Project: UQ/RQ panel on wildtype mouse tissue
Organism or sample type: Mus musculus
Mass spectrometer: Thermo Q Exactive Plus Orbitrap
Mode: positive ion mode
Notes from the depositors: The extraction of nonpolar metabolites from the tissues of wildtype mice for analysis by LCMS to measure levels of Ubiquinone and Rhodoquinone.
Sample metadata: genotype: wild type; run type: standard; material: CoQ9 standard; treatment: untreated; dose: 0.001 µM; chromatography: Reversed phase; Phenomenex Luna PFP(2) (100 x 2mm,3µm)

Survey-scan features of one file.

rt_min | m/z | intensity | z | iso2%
5.00 | 659.5 | 2.1e4 | - | -
5.00 | 901.7 | 2.1e4 | - | -
5.00 | 617.1 | 2.0e4 | - | -
5.00 | 969.7 | 1.9e4 | - | -
5.00 | 856.7 | 1.8e4 | - | -
5.00 | 968.7 | 1.8e4 | - | -
5.00 | 826.7 | 1.6e4 | - | -
5.00 | 608.6 | 1.5e4 | 1 | -
5.00 | 601.5 | 1.5e4 | - | -
5.00 | 873.7 | 1.5e4 | - | -
5.00 | 643.5 | 1.3e4 | - | -
5.00 | 776.7 | 1.3e4 | - | -
5.00 | 653.5 | 1.2e4 | - | -
5.00 | 791.6 | 1.2e4 | - | -
5.00 | 780.6 | 1.2e4 | - | -
5.00 | 851.7 | 1.2e4 | - | -
5.00 | 831.6 | 1.1e4 | - | -
5.00 | 832.6 | 1.1e4 | - | -
5.00 | 697.6 | 9.9e3 | - | -
5.01 | 613.6 | 4.8e4 | - | -
5.01 | 632.6 | 3.7e4 | 1 | -
5.01 | 941.7 | 3.5e4 | 1 | -
5.01 | 841.7 | 3.2e4 | - | -
5.01 | 787.6 | 3.1e4 | - | -
5.01 | 951.7 | 2.7e4 | - | -
5.01 | 955.7 | 2.0e4 | 1 | -
5.01 | 834.7 | 2.0e4 | - | -
5.01 | 714.7 | 1.7e4 | - | -
5.01 | 646.8 | 1.7e4 | - | -
5.01 | 714.4 | 1.3e4 | - | -
5.02 | 972.8 | 5.4e4 | 1 | -
5.02 | 977.7 | 4.9e4 | 1 | -
5.02 | 657.5 | 2.7e4 | - | -
5.02 | 766.5 | 2.5e4 | - | -
5.02 | 664.7 | 2.1e4 | - | -
5.02 | 993.7 | 1.7e4 | - | -
5.02 | 876.8 | 1.6e4 | 1 | -
5.02 | 699.4 | 1.5e4 | - | -
5.03 | 621.5 | 4.3e4 | 1 | -
5.03 | 642.6 | 2.8e4 | 1 | -
5.03 | 673.5 | 2.6e4 | - | -
5.03 | 840.7 | 1.7e4 | - | -
5.03 | 825.6 | 1.6e4 | - | -
5.03 | 779.6 | 1.4e4 | - | -
5.03 | 609.6 | 1.3e4 | - | -
5.03 | 727.6 | 1.0e4 | - | -
5.03 | 602.6 | 9.7e3 | - | -
5.04 | 797.6 | 3.2e4 | 1 | -
5.04 | 813.6 | 3.2e4 | - | -
5.04 | 771.6 | 2.3e4 | 1 | -
5.04 | 672.5 | 2.2e4 | - | -
5.04 | 631.6 | 2.2e4 | - | -
5.04 | 773.6 | 1.8e4 | - | -
5.04 | 954.7 | 1.7e4 | - | -
5.04 | 745.6 | 1.6e4 | - | -
5.04 | 746.6 | 1.5e4 | - | -
5.04 | 854.7 | 1.4e4 | - | -
5.04 | 656.5 | 1.3e4 | - | -
5.04 | 755.6 | 1.2e4 | 1 | -
5.04 | 679.6 | 1.1e4 | - | -
5.04 | 860.7 | 9.8e3 | - | -
5.04 | 706.7 | 9.5e3 | - | -
5.05 | 652.6 | 4.7e4 | 1 | -
5.05 | 629.5 | 2.9e4 | - | -
5.05 | 674.6 | 2.7e4 | 1 | -
5.05 | 674.5 | 1.8e4 | - | -
5.05 | 874.8 | 1.4e4 | 1 | -
5.05 | 661.5 | 1.4e4 | - | -
5.05 | 636.6 | 9.1e3 | - | -
5.06 | 769.5 | 3.2e4 | 1 | -
5.06 | 900.7 | 1.5e4 | - | -
5.06 | 668.6 | 1.5e4 | - | -
5.06 | 834.2 | 1.2e4 | - | -
5.06 | 696.6 | 1.1e4 | 1 | -
5.06 | 682.8 | 1.1e4 | - | -
5.06 | 855.2 | 9.8e3 | - | -
5.07 | 613.6 | 4.8e4 | - | -
5.07 | 657.5 | 2.2e4 | - | -
5.07 | 732.7 | 1.5e4 | - | -
5.07 | 807.6 | 1.2e4 | - | -
5.07 | 884.2 | 1.2e4 | - | -
5.09 | 687.5 | 5.1e4 | 1 | 23
5.09 | 991.7 | 1.2e4 | - | -
5.09 | 986.8 | 1.2e4 | - | -
5.11 | 794.6 | 1.3e4 | - | -
5.11 | 668.6 | 1.2e4 | - | -
5.12 | 613.6 | 4.9e4 | - | -
5.12 | 888.8 | 2.2e4 | - | -
5.12 | 705.5 | 1.7e4 | - | -
5.12 | 606.5 | 1.2e4 | - | -
5.12 | 832.6 | 1.1e4 | - | -
5.12 | 662.7 | 1.0e4 | - | -
5.12 | 854.6 | 9.7e3 | - | -
5.12 | 818.7 | 9.6e3 | - | -
5.13 | 628.5 | 3.1e4 | - | -
5.13 | 899.7 | 2.4e4 | 1 | -
5.13 | 716.5 | 1.6e4 | - | -
5.13 | 744.6 | 1.6e4 | - | -
5.13 | 641.6 | 9.7e3 | - | -
5.15 | 630.6 | 5.8e4 | 1 | -
5.15 | 600.6 | 2.3e4 | - | -
5.15 | 646.8 | 1.6e4 | - | -
5.15 | 834.7 | 1.3e4 | - | -
5.15 | 913.2 | 9.8e3 | - | -
5.15 | 877.7 | 9.6e3 | - | -
5.16 | 688.6 | 1.9e4 | - | -
5.16 | 668.6 | 1.6e4 | - | -
5.16 | 635.6 | 1.3e4 | - | -
5.16 | 746.7 | 1.2e4 | - | -
5.16 | 661.5 | 1.1e4 | - | -
5.17 | 958.7 | 1.5e4 | - | -
5.17 | 664.7 | 1.0e4 | - | -
5.19 | 760.6 | 3.2e4 | - | -
5.19 | 942.2 | 1.4e4 | - | -
5.20 | 717.6 | 9.8e3 | - | -
5.21 | 605.6 | 1.4e4 | - | -
5.22 | 719.5 | 1.1e4 | 1 | -
5.22 | 847.6 | 1.0e4 | - | -
5.22 | 971.3 | 9.7e3 | - | -
5.22 | 676.7 | 9.1e3 | - | -
5.23 | 773.6 | 1.4e4 | - | -
5.24 | 615.6 | 6.9e4 | - | -
5.24 | 971.7 | 1.7e4 | - | -
5.24 | 970.7 | 1.7e4 | - | -
5.24 | 656.5 | 1.5e4 | - | -
5.24 | 696.6 | 1.2e4 | 1 | -
5.24 | 798.7 | 1.1e4 | - | -
5.25 | 618.6 | 1.6e4 | - | -
5.25 | 668.6 | 1.6e4 | - | -
5.26 | 888.8 | 1.9e4 | - | -
5.26 | 730.6 | 1.4e4 | - | -
5.26 | 977.7 | 1.2e4 | - | -
5.26 | 862.7 | 1.2e4 | - | -
5.26 | 973.7 | 1.0e4 | - | -
5.26 | 968.7 | 1.0e4 | - | -
5.27 | 629.5 | 2.2e4 | - | -
5.27 | 633.6 | 1.4e4 | - | -
5.27 | 682.8 | 1.1e4 | - | -
5.28 | 628.5 | 2.7e4 | - | -
5.28 | 611.6 | 2.3e4 | - | -
5.28 | 659.5 | 1.7e4 | - | -
5.28 | 879.8 | 1.3e4 | - | -
5.28 | 649.6 | 1.1e4 | - | -
5.28 | 851.7 | 1.0e4 | - | -
5.28 | 845.6 | 9.5e3 | - | -
5.29 | 985.3 | 1.4e4 | - | -
5.30 | 668.6 | 1.4e4 | - | -
5.31 | 707.1 | 2.3e4 | - | -
5.31 | 888.8 | 1.5e4 | - | -
5.31 | 877.7 | 1.1e4 | - | -
5.31 | 682.7 | 9.1e3 | - | -
5.32 | 688.2 | 7.0e4 | - | -
5.32 | 680.7 | 1.8e4 | - | -
5.32 | 853.7 | 1.2e4 | - | -
5.32 | 678.7 | 1.1e4 | - | -
5.32 | 650.6 | 1.1e4 | - | -
5.33 | 617.6 | 5.0e4 | - | -
5.33 | 794.6 | 4.5e4 | 1 | -
5.33 | 710.5 | 1.8e4 | - | -
5.33 | 730.5 | 1.7e4 | - | -
5.33 | 857.6 | 1.7e4 | - | -
5.33 | 655.6 | 1.5e4 | - | -
5.33 | 781.6 | 1.1e4 | - | -
5.33 | 848.7 | 1.0e4 | - | -
5.34 | 657.5 | 2.1e4 | - | -
5.34 | 757.5 | 1.2e4 | - | -
5.36 | 618.6 | 1.9e4 | - | -
5.36 | 862.7 | 1.4e4 | - | -
5.36 | 874.8 | 1.3e4 | - | -
5.36 | 656.5 | 1.2e4 | - | -
5.36 | 808.5 | 9.2e3 | - | -
5.37 | 684.4 | 1.1e4 | - | -
5.38 | 620.5 | 4.5e4 | - | -
5.38 | 704.5 | 1.1e4 | - | -
5.39 | 682.8 | 1.3e4 | - | -
5.40 | 882.7 | 4.2e4 | - | -
5.40 | 671.5 | 2.4e4 | - | -
5.40 | 656.5 | 1.3e4 | - | -
5.40 | 773.6 | 1.3e4 | - | -
5.40 | 757.6 | 1.0e4 | - | -
5.40 | 824.6 | 1.0e4 | - | -
5.41 | 617.6 | 5.9e4 | - | -
5.41 | 696.6 | 1.1e4 | - | -
5.42 | 857.7 | 1.9e4 | - | -
5.42 | 659.5 | 1.8e4 | - | -
5.42 | 668.6 | 1.4e4 | - | -
5.43 | 770.6 | 1.1e4 | - | -
5.43 | 798.6 | 1.0e4 | - | -
5.44 | 845.6 | 1.1e4 | - | -
5.44 | 846.6 | 1.0e4 | - | -
5.44 | 834.7 | 9.7e3 | - | -
5.45 | 666.7 | 3.6e4 | 1 | -
5.45 | 680.7 | 2.0e4 | 1 | -
5.45 | 714.7 | 1.3e4 | - | -
5.45 | 692.7 | 1.1e4 | - | -
5.46 | 699.6 | 5.3e4 | 1 | -
5.46 | 628.5 | 2.7e4 | - | -
5.46 | 668.6 | 1.3e4 | - | -
5.47 | 721.6 | 5.7e4 | - | -
5.47 | 808.6 | 9.5e3 | - | -
5.47 | 862.8 | 9.2e3 | - | -
5.47 | 852.7 | 9.1e3 | - | -
5.48 | 629.5 | 2.1e4 | - | -
5.48 | 888.8 | 1.7e4 | - | -
5.48 | 771.6 | 1.2e4 | - | -
5.48 | 656.5 | 1.1e4 | - | -
5.48 | 651.6 | 1.1e4 | - | -
5.49 | 610.6 | 3.0e4 | - | -
5.49 | 657.5 | 2.3e4 | - | -
5.49 | 780.6 | 9.9e3 | - | -
5.50 | 604.6 | 2.5e4 | - | -
5.50 | 722.6 | 2.1e4 | - | -
5.50 | 843.7 | 1.4e4 | - | -
5.50 | 773.6 | 1.3e4 | - | -
5.50 | 682.8 | 1.2e4 | - | -
5.50 | 849.6 | 1.2e4 | - | -
5.50 | 696.6 | 1.2e4 | - | -
5.50 | 962.7 | 1.1e4 | - | -
5.51 | 709.5 | 4.9e4 | - | -
5.51 | 738.5 | 2.0e4 | - | -
5.51 | 646.8 | 1.6e4 | - | -
5.51 | 714.7 | 1.4e4 | - | -
5.51 | 977.7 | 1.3e4 | - | -
5.51 | 633.6 | 1.2e4 | - | -
5.51 | 698.8 | 1.2e4 | - | -
5.51 | 878.7 | 9.8e3 | - | -
5.51 | 676.5 | 9.0e3 | - | -
5.52 | 764.6 | 9.1e3 | - | -
5.53 | 742.6 | 3.5e4 | 1 | -
5.53 | 972.8 | 1.1e4 | 1 | -
5.53 | 976.8 | 1.0e4 | - | -
5.54 | 703.4 | 6.2e4 | - | -
5.55 | 656.5 | 1.2e4 | - | -
5.55 | 900.8 | 9.6e3 | - | -
5.56 | 716.6 | 2.0e4 | - | -
5.56 | 617.6 | 1.8e4 | - | -
5.56 | 744.6 | 1.5e4 | - | -
5.56 | 730.6 | 1.4e4 | - | -
5.56 | 844.7 | 1.0e4 | - | -
5.57 | 696.7 | 1.1e4 | - | -
5.58 | 714.7 | 1.1e4 | - | -
5.58 | 826.6 | 9.9e3 | - | -
5.58 | 698.7 | 9.9e3 | - | -
5.60 | 753.5 | 1.4e4 | - | -
5.60 | 668.6 | 1.3e4 | - | -
5.61 | 773.5 | 1.1e4 | - | -
5.61 | 818.7 | 9.0e3 | - | -
5.62 | 610.6 | 3.7e4 | 1 | -
5.62 | 772.6 | 9.8e3 | - | -
5.63 | 657.5 | 1.6e4 | - | -
5.63 | 900.7 | 1.2e4 | - | -
5.63 | 618.6 | 1.1e4 | - | -
5.63 | 714.7 | 1.1e4 | - | -
5.64 | 682.8 | 1.2e4 | - | -
5.65 | 668.6 | 1.2e4 | - | -
5.65 | 976.8 | 9.4e3 | - | -
5.66 | 659.5 | 1.7e4 | - | -
5.66 | 656.5 | 1.1e4 | - | -
5.67 | 771.6 | 9.3e3 | - | -
5.68 | 613.6 | 4.5e4 | - | -
5.68 | 879.8 | 1.1e4 | - | -
5.68 | 862.7 | 1.1e4 | - | -
5.68 | 834.6 | 9.6e3 | - | -
5.69 | 730.6 | 1.2e4 | - | -
5.72 | 628.5 | 2.6e4 | - | -
5.72 | 773.6 | 1.8e4 | - | -
5.72 | 757.6 | 1.2e4 | - | -
5.72 | 633.6 | 1.2e4 | - | -
5.73 | 787.6 | 2.8e4 | 1 | -
5.73 | 657.5 | 2.2e4 | - | -
5.73 | 888.8 | 1.7e4 | - | -
5.73 | 665.6 | 1.5e4 | - | -
5.73 | 829.6 | 1.4e4 | - | -
5.73 | 612.2 | 1.3e4 | - | -
5.73 | 653.5 | 1.3e4 | - | -
5.73 | 698.7 | 1.2e4 | - | -
5.73 | 662.7 | 1.0e4 | - | -
5.73 | 862.7 | 9.8e3 | - | -
5.73 | 631.6 | 9.7e3 | - | -
5.76 | 669.4 | 2.8e4 | - | -
5.76 | 843.7 | 1.6e4 | - | -
5.76 | 757.6 | 1.1e4 | - | -
5.76 | 817.5 | 9.4e3 | 1 | -
5.77 | 600.6 | 2.4e4 | - | -
5.77 | 714.7 | 1.3e4 | - | -
5.78 | 687.4 | 2.8e4 | 1 | -
5.78 | 628.5 | 2.6e4 | - | -
5.78 | 697.6 | 1.3e4 | - | -
5.79 | 877.7 | 1.3e4 | - | -
5.79 | 668.6 | 1.1e4 | - | -
5.79 | 808.6 | 1.1e4 | - | -
5.80 | 696.6 | 9.9e3 | - | -
5.81 | 610.6 | 3.2e4 | - | -
5.81 | 656.5 | 1.1e4 | - | -
5.81 | 618.6 | 9.8e3 | - | -
5.82 | 629.5 | 2.2e4 | - | -
5.82 | 782.6 | 1.5e4 | - | -
5.82 | 743.6 | 1.2e4 | - | -
5.82 | 633.6 | 1.1e4 | - | -
5.84 | 601.5 | 1.5e4 | - | -
5.84 | 976.8 | 9.9e3 | - | -
5.85 | 834.6 | 1.0e4 | - | -
5.86 | 613.6 | 4.0e4 | - | -
5.86 | 631.5 | 1.7e4 | - | -
5.86 | 773.6 | 1.5e4 | - | -
5.86 | 877.7 | 1.3e4 | 1 | -
5.86 | 698.8 | 1.2e4 | - | -
5.86 | 833.6 | 1.1e4 | 1 | -
5.86 | 633.6 | 1.1e4 | - | -
5.87 | 604.6 | 2.8e4 | - | -
5.87 | 760.6 | 2.5e4 | - | -
5.87 | 657.5 | 2.2e4 | - | -
5.87 | 656.5 | 1.2e4 | - | -
5.87 | 682.8 | 1.2e4 | - | -
5.87 | 618.6 | 1.0e4 | - | -
5.87 | 824.6 | 1.0e4 | - | -
5.87 | 845.6 | 9.9e3 | - | -
5.87 | 794.6 | 9.2e3 | - | -
5.88 | 621.6 | 2.0e4 | 1 | -
5.88 | 659.5 | 1.5e4 | - | -
5.88 | 757.5 | 1.1e4 | - | -
5.88 | 668.6 | 1.0e4 | - | -
5.88 | 798.6 | 9.5e3 | - | -
5.89 | 610.2 | 1.5e4 | - | -
5.89 | 638.6 | 1.2e4 | 1 | -
5.90 | 629.5 | 2.4e4 | - | -
5.91 | 771.6 | 2.1e4 | 1 | -
5.91 | 688.5 | 1.7e4 | - | -
5.91 | 730.6 | 1.3e4 | - | -
5.91 | 643.6 | 1.3e4 | - | -
5.91 | 661.5 | 1.1e4 | - | -
5.92 | 621.6 | 1.5e4 | 1 | -
5.93 | 605.5 | 1.9e4 | - | -
5.94 | 771.6 | 2.8e4 | 1 | -
5.94 | 843.7 | 1.6e4 | - | -
5.94 | 879.7 | 1.1e4 | - | -
5.94 | 743.6 | 1.0e4 | - | -
5.96 | 601.5 | 1.5e4 | 1 | -
5.96 | 698.8 | 1.2e4 | - | -
5.98 | 657.5 | 2.0e4 | - | -
5.98 | 757.6 | 1.0e4 | - | -
5.99 | 611.6 | 1.4e4 | - | -
5.99 | 807.5 | 1.0e4 | - | -
5.99 | 798.7 | 1.0e4 | - | -
5.99 | 773.6 | 9.5e3 | - | -
5.99 | 779.6 | 9.4e3 | - | -
5.99 | 770.6 | 9.1e3 | - | -
6.00 | 640.6 | 6.2e4 | - | -
6.00 | 662.6 | 9.1e3 | - | -
6.01 | 613.6 | 3.8e4 | - | -
6.01 | 687.4 | 2.5e4 | 1 | -
6.01 | 857.7 | 2.1e4 | - | -
6.01 | 601.5 | 1.8e4 | - | -
6.01 | 714.6 | 1.6e4 | 1 | -
6.01 | 843.7 | 1.5e4 | - | -
6.01 | 828.6 | 9.9e3 | - | -
6.02 | 763.2 | 4.8e4 | 1 | -
6.02 | 787.6 | 2.6e4 | - | -
6.02 | 771.6 | 2.5e4 | - | -
6.02 | 629.5 | 2.0e4 | - | -
6.02 | 656.5 | 1.3e4 | - | -
6.02 | 661.5 | 1.2e4 | - | -
6.02 | 697.6 | 1.2e4 | - | -
6.02 | 875.7 | 1.0e4 | - | -
6.02 | 633.6 | 9.3e3 | - | -
6.03 | 641.6 | 4.2e4 | - | -
6.03 | 751.5 | 1.3e4 | - | -
6.03 | 796.5 | 1.3e4 | - | -
6.03 | 696.6 | 1.2e4 | - | -
6.03 | 700.6 | 9.8e3 | - | -
6.04 | 646.8 | 1.7e4 | - | -
6.04 | 773.6 | 1.5e4 | - | -
6.04 | 602.6 | 9.9e3 | - | -
6.05 | 626.6 | 1.4e4 | - | -
6.05 | 636.6 | 1.4e4 | - | -
6.05 | 800.6 | 1.2e4 | - | -
6.05 | 874.8 | 1.1e4 | - | -
6.05 | 860.7 | 9.9e3 | - | -
6.06 | 659.5 | 1.7e4 | - | -
6.06 | 633.6 | 1.1e4 | - | -
6.06 | 631.6 | 1.1e4 | - | -
6.06 | 853.7 | 1.1e4 | - | -
6.07 | 612.6 | 5.1e4 | - | -
6.07 | 641.6 | 4.8e4 | - | -
6.07 | 668.6 | 4.4e4 | - | -
6.08 | 698.8 | 1.5e4 | - | -
6.08 | 692.6 | 1.3e4 | - | -
6.08 | 798.6 | 1.1e4 | - | -
6.08 | 900.7 | 1.0e4 | - | -
6.08 | 700.6 | 1.0e4 | - | -
6.09 | 614.6 | 6.8e4 | - | -
6.09 | 610.6 | 5.0e4 | - | -
6.09 | 618.6 | 1.3e4 | - | -
6.10 | 752.5 | 2.0e4 | - | -
6.10 | 696.6 | 1.4e4 | - | -
6.10 | 661.5 | 1.2e4 | - | -
6.10 | 608.6 | 1.0e4 | - | -
6.12 | 628.5 | 2.2e4 | - | -
6.12 | 637.6 | 1.2e4 | - | -
6.13 | 642.6 | 1.4e4 | - | -
